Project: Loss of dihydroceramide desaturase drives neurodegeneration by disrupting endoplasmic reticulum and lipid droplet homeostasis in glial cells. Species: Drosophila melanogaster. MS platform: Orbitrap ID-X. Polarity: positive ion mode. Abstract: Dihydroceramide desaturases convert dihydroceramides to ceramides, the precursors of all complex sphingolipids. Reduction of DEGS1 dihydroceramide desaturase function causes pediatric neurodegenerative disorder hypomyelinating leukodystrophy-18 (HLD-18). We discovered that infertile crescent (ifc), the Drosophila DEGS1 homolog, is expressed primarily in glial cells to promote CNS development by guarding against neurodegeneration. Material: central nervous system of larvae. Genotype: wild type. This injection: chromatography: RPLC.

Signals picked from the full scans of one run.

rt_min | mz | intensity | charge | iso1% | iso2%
3.19 | 840.568 | 4.1e6 | 1 | 46 | 13
3.19 | 546.364 | 1.0e6 | 1 | 30 | 5
3.19 | 574.395 | 5.5e5 | 1 | 35 | 6
3.19 | 868.599 | 5.4e5 | 1 | 41 | 12
3.22 | 530.369 | 6.3e5 | 1 | 30 | 5
3.22 | 502.338 | 5.7e5 | 1 | 30 | 5
3.25 | 796.541 | 4.9e6 | 1 | 46 | 13
3.25 | 824.573 | 6.5e5 | 1 | 45 | 12
3.26 | 486.343 | 8.8e5 | 1 | 28 | 5
3.31 | 752.515 | 8.1e6 | 1 | 41 | 10
3.31 | 780.547 | 9.8e5 | 1 | 45 | 12
3.31 | 442.316 | 8.3e5 | 1 | 28 | 3
3.34 | 708.489 | 2.1e7 | 1 | 40 | 9
3.34 | 736.520 | 2.5e6 | 1 | 45 | -
3.34 | 528.899 | 3.2e5 | 1 | 6 | 7
3.35 | 729.419 | 4.5e5 | - | - | -
3.35 | 713.445 | 3.5e5 | 1 | 45 | 11
3.42 | 620.437 | 5.4e7 | 1 | 37 | 8
3.42 | 664.463 | 3.3e7 | 1 | 38 | 9
3.42 | 648.468 | 9.2e6 | 1 | 38 | 8
3.42 | 692.494 | 4.0e6 | 1 | 41 | 9
3.42 | 641.366 | 1.3e6 | 1 | 42 | 6
3.42 | 625.392 | 1.0e6 | 1 | 30 | 9
3.42 | 685.392 | 8.3e5 | 1 | 40 | 5
3.42 | 669.418 | 5.1e5 | 1 | 42 | 11
3.42 | 581.811 | 4.3e5 | - | - | -
3.42 | 690.515 | 3.5e5 | 1 | 38 | -
3.42 | 424.342 | 3.2e5 | 1 | 29 | -
3.49 | 576.410 | 3.6e7 | 1 | 34 | 7
3.49 | 604.442 | 8.4e6 | 1 | 35 | 7
3.49 | 597.340 | 1.0e6 | 1 | 31 | 6
3.49 | 581.366 | 7.9e5 | 1 | 35 | 7
3.49 | 559.384 | 3.4e5 | 1 | 35 | 6
3.55 | 352.935 | 1.5e6 | 1 | 2 | 3
3.55 | 550.881 | 7.9e5 | - | - | -
3.55 | 572.863 | 7.8e5 | - | - | -
3.55 | 396.899 | 6.9e5 | - | - | -
3.55 | 374.917 | 6.9e5 | 1 | 5 | -
3.55 | 726.845 | 4.9e5 | - | - | -
3.55 | 748.827 | 4.6e5 | - | - | -
3.55 | 594.845 | 3.6e5 | - | - | -
3.57 | 532.384 | 4.7e7 | 1 | 31 | 6
3.57 | 560.416 | 1.5e7 | 1 | 33 | 6
3.57 | 537.340 | 1.1e6 | 1 | 32 | 5
3.57 | 553.314 | 1.1e6 | 1 | 28 | 4
3.57 | 515.358 | 7.4e5 | 1 | 31 | 5
3.57 | 602.463 | 3.5e5 | 1 | 27 | -
3.60 | 488.358 | 2.3e7 | 1 | 30 | 5
3.60 | 471.332 | 1.2e6 | 1 | 31 | 4
3.63 | 516.389 | 1.6e7 | 1 | 31 | 6
3.63 | 493.314 | 1.5e6 | 1 | 29 | 5
3.63 | 558.437 | 5.3e5 | 1 | 37 | -
3.63 | 509.288 | 5.1e5 | 1 | 30 | 3
3.66 | 444.332 | 1.4e7 | 1 | 27 | 4
3.66 | 427.306 | 2.0e6 | 1 | 26 | 4
3.67 | 472.363 | 1.7e7 | 1 | 29 | 4
3.67 | 449.287 | 6.7e5 | 1 | 28 | 4
3.67 | 514.410 | 6.5e5 | 1 | 32 | -
3.72 | 428.337 | 9.5e6 | 1 | 26 | 3
3.72 | 400.306 | 4.1e6 | 1 | 24 | 3
3.72 | 383.279 | 1.4e6 | 1 | 24 | 3
3.72 | 470.384 | 7.7e5 | 1 | 29 | 7
3.72 | 418.353 | 4.5e5 | 1 | 25 | -
3.72 | 456.368 | 4.1e5 | 1 | 27 | 5
3.72 | 405.261 | 3.5e5 | 1 | 28 | 3
3.76 | 356.280 | 6.8e5 | 1 | 21 | -
3.78 | 384.311 | 1.4e6 | 1 | 26 | 3
3.90 | 284.331 | 4.8e5 | - | - | -
4.11 | 400.342 | 4.1e5 | 1 | 26 | -
4.14 | 418.353 | 3.9e5 | - | - | -
4.51 | 426.358 | 4.8e5 | 1 | 27 | 4
4.87 | 377.236 | 4.0e5 | 1 | 18 | 4
4.91 | 602.351 | 4.9e5 | 1 | 39 | 6
5.04 | 581.811 | 1.3e6 | 1 | 5 | -
5.04 | 532.385 | 6.6e5 | 1 | 31 | -
5.04 | 576.411 | 6.6e5 | - | - | -
5.04 | 620.437 | 5.6e5 | - | - | -
5.04 | 488.358 | 5.1e5 | 1 | 26 | -
5.04 | 664.463 | 4.1e5 | - | - | -
5.04 | 460.270 | 3.3e5 | 1 | 27 | -
5.14 | 520.355 | 3.9e5 | 1 | 33 | 7
5.21 | 412.379 | 3.7e5 | 1 | 25 | 4
5.61 | 358.368 | 5.9e6 | 1 | 23 | 2
5.61 | 462.379 | 4.5e5 | 1 | 29 | 6
5.77 | 312.363 | 6.1e5 | 1 | 23 | 3
6.01 | 618.379 | 3.0e6 | 1 | 41 | 9
6.01 | 576.332 | 2.3e6 | 1 | 39 | 8
6.01 | 632.395 | 1.1e6 | 1 | 41 | 10
6.01 | 531.274 | 9.7e5 | 1 | 32 | 7
6.01 | 604.363 | 9.1e5 | 1 | 39 | 9
6.01 | 548.301 | 4.1e5 | 1 | 37 | 6
6.07 | 428.374 | 8.9e5 | 1 | 28 | 3
6.71 | 504.390 | 6.8e5 | 1 | 27 | 5
6.80 | 271.917 | 4.5e5 | 1 | 2 | 2
6.93 | 682.363 | 5.5e6 | 1 | 39 | 8
6.93 | 654.332 | 3.7e6 | 1 | 37 | 8
6.93 | 724.410 | 2.6e6 | 1 | 41 | 9
6.93 | 738.426 | 2.2e6 | 1 | 41 | 10
6.93 | 680.348 | 8.2e5 | 1 | 31 | -
6.93 | 710.395 | 5.0e5 | 1 | 54 | 11
6.93 | 220.935 | 3.9e5 | - | - | -
6.94 | 637.305 | 1.4e6 | 1 | 36 | 7
7.57 | 714.605 | 5.0e5 | 1 | 44 | 10
7.60 | 732.616 | 4.0e5 | 1 | 43 | -
7.73 | 440.410 | 4.3e6 | 1 | 29 | 4
8.23 | 546.400 | 4.4e5 | 1 | 31 | 6
8.35 | 582.207 | 3.2e5 | 1 | 43 | 26
9.65 | 770.668 | 3.8e5 | 1 | 48 | 14
10.01 | 760.647 | 5.1e5 | 1 | 45 | 12
10.01 | 769.647 | 4.5e5 | 1 | 48 | 11
10.02 | 747.592 | 1.5e6 | 1 | 46 | 11
10.02 | 352.935 | 1.2e6 | - | - | -
10.02 | 739.606 | 1.0e6 | 1 | 44 | 11
10.02 | 742.636 | 7.2e5 | 1 | 47 | 11
10.02 | 765.602 | 6.5e5 | 1 | 44 | 12
10.02 | 573.226 | 4.3e5 | 1 | 24 | 4
10.02 | 443.268 | 4.3e5 | - | - | -
10.02 | 566.846 | 3.8e5 | - | - | -
10.02 | 746.595 | 3.6e5 | - | - | -
10.02 | 381.298 | 3.4e6 | 1 | 23 | 2
10.06 | 341.305 | 5.8e5 | 1 | 23 | -
10.06 | 359.316 | 5.4e5 | 1 | 21 | 4
10.06 | 374.917 | 4.8e5 | - | - | -
10.06 | 550.881 | 4.7e5 | 1 | 5 | -
10.11 | 770.668 | 4.3e5 | 1 | 48 | 12
10.11 | 788.678 | 3.5e5 | 1 | 49 | 13
10.66 | 468.441 | 1.9e6 | 1 | 33 | 5
10.67 | 628.195 | 8.9e5 | 1 | 51 | 32
10.67 | 656.226 | 3.7e5 | 1 | 53 | 33
11.24 | 418.881 | 3.5e5 | - | - | -
11.33 | 780.481 | 6.1e5 | 1 | 46 | 13
11.91 | 666.368 | 1.9e6 | 1 | 39 | 9
11.91 | 708.415 | 2.2e6 | 1 | 40 | 10
11.91 | 722.431 | 1.8e6 | 1 | 42 | 9
11.91 | 621.311 | 4.0e5 | 1 | 31 | 7
11.91 | 694.400 | 3.4e5 | 1 | 44 | 9
11.93 | 638.337 | 4.3e5 | 1 | 38 | -
11.93 | 848.528 | 4.3e5 | 1 | 51 | -
12.03 | 540.426 | 1.1e6 | 1 | 33 | -
12.33 | 874.544 | 3.5e5 | 1 | 47 | 13
12.51 | 782.497 | 1.1e6 | 1 | 47 | 13
12.66 | 702.214 | 9.9e5 | 1 | 62 | 41
12.82 | 220.935 | 3.3e5 | - | - | -
13.04 | 850.544 | 8.4e5 | 1 | 49 | 14
13.04 | 934.640 | 7.4e5 | 1 | 60 | 19
13.04 | 962.671 | 5.9e5 | 1 | 59 | 22
13.08 | 631.481 | 1.3e6 | 1 | 37 | 8
13.14 | 728.522 | 9.9e5 | 1 | 43 | 11
13.14 | 736.491 | 3.9e5 | 1 | 46 | 13
13.23 | 758.497 | 5.7e5 | 1 | 44 | 12
13.30 | 855.499 | 3.6e5 | 1 | 48 | 14
13.31 | 850.544 | 1.5e6 | 1 | 49 | 14
13.31 | 573.488 | 3.9e5 | 1 | 38 | -
13.31 | 833.517 | 3.8e5 | 1 | 44 | 14
13.46 | 754.538 | 4.3e6 | 1 | 47 | 12
13.52 | 758.497 | 4.6e5 | 1 | 40 | 12
13.55 | 876.559 | 2.7e6 | 1 | 47 | 14
13.55 | 881.515 | 5.5e5 | 1 | 53 | 15
13.55 | 859.533 | 4.9e5 | 1 | 52 | 14
13.55 | 599.503 | 4.6e5 | 1 | 44 | 11
13.55 | 904.591 | 4.1e5 | 1 | 55 | 18
13.58 | 686.475 | 9.8e5 | 1 | 43 | 9
13.74 | 784.512 | 4.9e6 | 1 | 46 | 13
13.74 | 698.499 | 8.7e5 | 1 | 47 | 10
13.74 | 740.546 | 6.2e5 | 1 | 50 | 11
13.74 | 806.494 | 6.1e5 | 1 | 47 | 13
13.74 | 670.468 | 3.8e5 | 1 | 43 | 11
13.80 | 633.497 | 8.0e6 | 1 | 38 | 8
13.80 | 655.479 | 9.1e5 | 1 | 39 | 8
13.81 | 780.554 | 3.7e6 | 1 | 46 | 12
13.83 | 704.522 | 5.8e6 | 1 | 44 | 10
13.83 | 712.491 | 3.6e6 | 1 | 43 | 11
13.87 | 734.473 | 3.5e5 | 1 | 44 | -
13.88 | 517.392 | 9.7e5 | 1 | 29 | 4
13.88 | 562.450 | 5.7e5 | 1 | 36 | 7
13.88 | 604.497 | 5.5e5 | 1 | 36 | 5
13.96 | 826.544 | 4.5e5 | 1 | 45 | 14
13.97 | 724.515 | 5.0e5 | 1 | 51 | 12
13.97 | 766.562 | 4.4e5 | 1 | 55 | 16
13.97 | 696.484 | 3.3e5 | 1 | 43 | 11
14.11 | 730.538 | 2.2e7 | 1 | 45 | 11
14.11 | 752.520 | 1.4e6 | 1 | 39 | 10
14.11 | 928.484 | 3.4e5 | 1 | 54 | 14
14.13 | 733.547 | 4.3e5 | 1 | 16 | -
14.16 | 648.487 | 2.0e6 | 1 | 41 | 7
14.16 | 603.429 | 1.2e6 | 1 | 37 | 7
14.16 | 734.496 | 5.5e5 | 1 | 43 | 11
14.16 | 625.411 | 3.7e5 | 1 | 36 | 8
14.17 | 690.534 | 8.8e5 | 1 | 50 | 8
14.17 | 554.442 | 5.0e5 | 1 | 34 | -
14.17 | 704.549 | 5.0e5 | 1 | 46 | 9
14.21 | 738.507 | 3.0e6 | 1 | 45 | 11
14.25 | 776.232 | 1.5e6 | 1 | 70 | 49
14.25 | 804.264 | 6.5e5 | 1 | 73 | 53
14.28 | 662.476 | 2.0e6 | 1 | 39 | 17
14.28 | 203.085 | 1.2e6 | 1 | 18 | -
14.28 | 203.081 | 7.0e5 | - | - | -
14.31 | 835.533 | 8.4e5 | 1 | 55 | 15
14.31 | 852.559 | 3.5e6 | 1 | 44 | 13
14.31 | 568.457 | 1.9e6 | 1 | 36 | 7
14.31 | 575.503 | 8.2e5 | 1 | 45 | 9
14.31 | 857.515 | 7.9e5 | 1 | 52 | 14
14.31 | 880.591 | 6.0e5 | 1 | 50 | 13
14.40 | 760.512 | 3.7e6 | 1 | 43 | 11
14.40 | 782.494 | 5.5e5 | 1 | 45 | -
14.44 | 738.528 | 3.5e5 | 1 | 45 | 15
14.46 | 778.535 | 1.9e6 | 1 | 47 | 12
14.46 | 954.499 | 3.7e5 | 1 | 52 | -
14.48 | 756.553 | 4.6e7 | 1 | 47 | 12
14.48 | 814.607 | 5.9e5 | 1 | 49 | -
14.48 | 800.591 | 5.4e5 | 1 | 47 | 16
14.51 | 861.548 | 7.7e5 | 1 | 55 | 17
14.51 | 737.604 | 4.2e5 | - | - | -
14.53 | 688.491 | 6.5e6 | 1 | 42 | 9
14.53 | 878.575 | 3.9e6 | 1 | 48 | 15
14.53 | 883.530 | 7.0e5 | 1 | 52 | -
14.53 | 601.519 | 6.9e5 | 1 | 41 | 11
14.53 | 906.606 | 5.8e5 | 1 | 56 | 15
14.53 | 710.473 | 5.5e5 | - | - | -
14.62 | 718.538 | 3.5e5 | 1 | 52 | -
14.66 | 553.390 | 9.9e6 | 1 | 33 | 5
14.66 | 1106.865 | 8.6e6 | 1 | 71 | 34
14.66 | 620.519 | 4.6e6 | 1 | 12 | -
14.66 | 634.535 | 3.9e6 | 1 | 13 | -
14.66 | 579.465 | 1.1e6 | 1 | 23 | -
14.66 | 621.512 | 9.2e5 | - | - | -
14.66 | 590.481 | 9.0e5 | - | - | -
14.66 | 635.527 | 8.3e5 | - | - | -
14.66 | 646.544 | 7.3e5 | - | - | -
14.66 | 579.475 | 6.4e5 | - | - | -
14.66 | 345.209 | 5.6e5 | - | - | -
14.67 | 1083.789 | 9.2e6 | 1 | 68 | 27
14.67 | 1063.812 | 4.9e6 | - | - | -
14.67 | 589.461 | 2.6e6 | 1 | 38 | 10
14.67 | 569.364 | 1.5e6 | - | - | -
14.67 | 1099.763 | 6.3e5 | 1 | 76 | 42
14.69 | 588.465 | 5.9e5 | - | - | -
14.69 | 531.408 | 2.1e8 | 1 | 34 | 6
14.69 | 576.465 | 7.4e7 | 1 | 36 | 6
14.69 | 618.512 | 6.5e7 | 1 | 39 | 3
14.69 | 632.528 | 5.2e7 | 1 | 39 | 3
14.69 | 1061.807 | 1.9e7 | 1 | 68 | -
14.69 | 604.497 | 9.4e6 | 1 | 39 | 6
14.69 | 575.445 | 4.5e6 | - | - | -
14.69 | 1078.834 | 3.0e6 | 1 | 71 | 30
14.69 | 1064.812 | 1.7e6 | 1 | 26 | -
14.69 | 1316.927 | 3.9e5 | 1 | 77 | 51
14.71 | 555.385 | 4.4e5 | - | - | -
14.73 | 808.510 | 7.3e5 | - | - | -
14.74 | 786.528 | 9.0e6 | 1 | 45 | 12
14.74 | 759.563 | 3.2e5 | 1 | 16 | -
14.75 | 570.367 | 5.0e5 | - | - | -
14.75 | 809.513 | 3.7e5 | 1 | 27 | -
14.76 | 764.543 | 8.1e5 | 1 | 41 | 16
14.76 | 575.504 | 3.3e5 | - | - | -
14.78 | 601.519 | 4.5e5 | - | - | -
14.80 | 878.575 | 1.9e6 | 1 | 50 | 15
14.80 | 681.494 | 5.3e5 | 1 | 39 | 8
14.80 | 861.549 | 3.9e5 | 1 | 55 | 17
14.81 | 782.569 | 1.4e7 | 1 | 48 | 13
14.81 | 592.461 | 8.4e6 | 1 | 36 | 6
14.81 | 659.512 | 6.3e6 | 1 | 39 | 9
14.81 | 564.429 | 5.8e6 | 1 | 32 | 5
14.81 | 569.385 | 1.3e6 | 1 | 32 | 6
14.81 | 634.507 | 8.0e5 | 1 | 33 | 8
14.81 | 547.403 | 5.6e5 | 1 | 33 | 5
14.81 | 641.502 | 4.1e5 | 1 | 40 | 13
14.81 | 648.523 | 3.5e5 | 1 | 50 | 10
14.81 | 585.359 | 3.5e5 | 1 | 38 | -
14.83 | 744.554 | 5.8e5 | - | - | -
14.83 | 591.440 | 3.6e5 | - | - | -
14.86 | 714.507 | 1.3e7 | 1 | 45 | 10
14.88 | 736.489 | 1.3e6 | 1 | 42 | 10
14.88 | 758.471 | 3.5e5 | 1 | 39 | 8
14.93 | 804.551 | 5.5e5 | 1 | 51 | -
15.01 | 786.528 | 1.8e6 | 1 | 47 | 13
15.01 | 724.572 | 3.7e5 | 1 | 43 | 11
15.01 | 392.331 | 3.3e5 | 1 | 32 | 6
15.11 | 714.506 | 3.2e7 | 1 | 45 | 11
15.11 | 736.488 | 2.6e6 | 1 | 41 | 10
15.11 | 706.538 | 2.1e6 | 1 | 42 | -
15.11 | 1428.005 | 1.2e6 | 1 | 82 | 37
15.11 | 758.470 | 6.4e5 | - | - | -
15.11 | 573.488 | 6.3e5 | - | - | -
15.11 | 801.611 | 5.3e5 | - | - | -
15.11 | 1449.986 | 3.4e5 | 1 | 82 | 40
15.13 | 717.516 | 5.9e5 | - | - | -
15.13 | 815.627 | 4.4e5 | 1 | 53 | 17
15.13 | 912.452 | 3.8e5 | - | - | -
15.16 | 770.569 | 5.9e5 | 1 | 44 | 12
15.27 | 726.530 | 1.3e6 | 1 | 48 | 13
15.27 | 768.577 | 1.1e6 | 1 | 50 | 13
15.27 | 698.499 | 8.7e5 | 1 | 43 | 12
15.27 | 763.507 | 4.6e5 | - | - | -
15.27 | 782.593 | 3.7e5 | 1 | 57 | 14
15.32 | 732.553 | 6.2e7 | - | - | -
15.32 | 740.522 | 1.1e7 | 1 | 45 | 12
15.32 | 734.560 | 6.8e6 | - | - | -
15.32 | 762.504 | 1.1e6 | - | - | -
15.32 | 776.591 | 1.1e6 | 1 | 47 | -
15.32 | 1472.067 | 4.9e5 | 1 | 115 | 51
15.32 | 854.575 | 4.4e5 | 1 | 52 | 18
15.33 | 790.606 | 8.4e5 | 1 | 48 | 14
15.33 | 1465.102 | 7.9e5 | - | - | -
15.36 | 733.557 | 2.8e7 | - | - | -
15.36 | 754.535 | 3.4e6 | 1 | 44 | 9
15.36 | 735.563 | 1.2e6 | - | - | -
15.36 | 1464.099 | 9.1e5 | - | - | -
15.36 | 680.546 | 5.3e5 | 1 | 47 | 12
15.36 | 1466.105 | 3.9e5 | 1 | 32 | -
15.36 | 732.592 | 3.7e5 | 1 | 49 | -
15.36 | 839.513 | 3.5e5 | - | - | -
15.36 | 930.499 | 4.4e5 | 1 | 43 | 18
15.43 | 590.481 | 4.7e5 | 1 | 37 | 6
15.43 | 632.528 | 3.3e5 | 1 | 36 | 9
15.44 | 545.423 | 5.4e5 | 1 | 36 | 6
15.45 | 705.492 | 4.2e5 | - | - | -
15.46 | 661.528 | 1.5e7 | 1 | 40 | 9
15.46 | 683.510 | 2.0e6 | 1 | 38 | 8
15.46 | 520.509 | 5.0e5 | 1 | 36 | 7
15.50 | 664.491 | 6.1e5 | 1 | 38 | 7
15.51 | 880.591 | 4.7e5 | - | - | -
15.56 | 762.528 | 1.8e6 | 1 | 45 | 13
15.56 | 850.251 | 1.3e6 | 1 | 81 | 58
15.56 | 878.282 | 4.5e5 | 1 | 84 | 69
15.61 | 865.528 | 4.2e5 | - | - | -
15.63 | 781.554 | 2.0e6 | 1 | 20 | 4
15.63 | 956.515 | 4.6e5 | 1 | 49 | -
15.64 | 845.674 | 4.6e5 | 1 | 61 | -
15.64 | 760.575 | 1.0e7 | 1 | 18 | -
15.64 | 780.551 | 3.9e6 | - | - | -
15.64 | 880.590 | 1.6e6 | 1 | 52 | -
15.66 | 863.564 | 3.9e5 | 1 | 50 | 15
15.68 | 758.569 | 8.4e7 | 1 | 49 | -
15.68 | 802.606 | 1.6e6 | 1 | 45 | 15
15.68 | 816.622 | 1.2e6 | 1 | 47 | -
15.68 | 603.535 | 6.5e5 | 1 | 36 | 10
15.68 | 759.605 | 3.8e5 | 1 | 21 | -
15.68 | 859.689 | 3.3e5 | 1 | 65 | 18
15.69 | 833.601 | 4.3e5 | - | - | -
15.69 | 1449.070 | 4.3e5 | 1 | 55 | 20
15.71 | 788.543 | 1.3e7 | 1 | 48 | 13
15.71 | 810.525 | 1.0e6 | 1 | 47 | -
15.71 | 1210.811 | 1.6e6 | 1 | 88 | 36
15.71 | 1448.067 | 4.6e5 | - | - | -
15.74 | 690.507 | 2.4e7 | 1 | 43 | 10
15.74 | 1238.842 | 2.6e6 | 1 | 85 | 37
15.74 | 712.489 | 1.6e6 | 1 | 42 | 11
15.74 | 549.488 | 6.7e5 | 1 | 37 | 8
15.74 | 1380.005 | 6.2e5 | 1 | 94 | 34
15.74 | 1237.823 | 5.7e5 | - | - | -
15.74 | 1478.042 | 4.9e5 | 1 | 96 | 45
15.74 | 1251.838 | 3.5e5 | 1 | 76 | 44
15.77 | 636.520 | 6.4e5 | - | - | -
15.77 | 734.471 | 3.9e5 | 1 | 44 | 11
15.77 | 664.551 | 3.4e5 | 1 | 51 | -
15.81 | 700.572 | 3.9e5 | 1 | 41 | 15
15.84 | 806.567 | 2.6e6 | 1 | 46 | 12
15.84 | 492.478 | 9.4e5 | 1 | 35 | 6
15.84 | 828.622 | 9.1e5 | 1 | 45 | 15
15.84 | 842.638 | 7.9e5 | 1 | 48 | 14
15.84 | 510.488 | 7.4e5 | 1 | 37 | 5
15.85 | 784.585 | 4.6e7 | 1 | 50 | 13
15.94 | 663.543 | 3.8e5 | 1 | 39 | -
16.01 | 746.569 | 2.0e6 | 1 | 42 | 10
16.03 | 716.522 | 5.5e7 | 1 | 45 | 11
16.03 | 738.504 | 3.3e6 | 1 | 45 | 10
16.03 | 1432.036 | 3.2e6 | 1 | 90 | 41
16.03 | 700.527 | 8.2e5 | 1 | 48 | 11
16.03 | 761.580 | 4.7e5 | 1 | 56 | 14
16.03 | 575.503 | 1.3e6 | 1 | 38 | 9
16.03 | 803.627 | 9.5e5 | 1 | 47 | 13
16.03 | 1454.017 | 9.1e5 | 1 | 83 | 40
16.03 | 817.642 | 8.7e5 | 1 | 46 | 17
16.07 | 760.486 | 6.6e5 | 1 | 44 | 13
16.14 | 726.588 | 5.5e5 | 1 | 51 | 12
16.19 | 764.520 | 2.7e6 | - | - | -
16.19 | 745.547 | 5.9e5 | - | - | -
16.19 | 843.658 | 4.1e5 | - | - | -
16.20 | 1484.067 | 9.3e5 | 1 | 85 | 42
16.20 | 772.585 | 7.5e5 | 1 | 42 | 13
16.21 | 601.519 | 4.3e5 | 1 | 40 | 9
16.21 | 742.538 | 2.7e7 | 1 | 47 | 12
16.21 | 765.523 | 1.3e6 | 1 | 28 | 6
16.21 | 786.502 | 6.8e5 | 1 | 49 | -
16.21 | 829.643 | 5.4e5 | 1 | 50 | 14
16.21 | 620.525 | 4.0e5 | 1 | 39 | 9
16.21 | 592.494 | 4.0e5 | 1 | 44 | 9
16.32 | 534.501 | 3.7e5 | 1 | 36 | -
16.33 | 687.543 | 1.7e6 | 1 | 43 | 10
16.33 | 752.603 | 3.7e5 | 1 | 45 | 15
16.33 | 709.525 | 3.3e5 | 1 | 35 | 9
16.37 | 704.522 | 5.9e5 | 1 | 41 | -
16.47 | 742.538 | 1.7e7 | 1 | 47 | 11
16.47 | 764.520 | 2.1e6 | 1 | 46 | 13
16.47 | 734.569 | 2.1e6 | 1 | 45 | 12
16.47 | 786.502 | 6.2e5 | 1 | 47 | -
16.47 | 1484.067 | 4.2e5 | 1 | 92 | 53
16.47 | 829.643 | 3.3e5 | 1 | 55 | 17
16.50 | 682.562 | 7.7e5 | 1 | 45 | 12
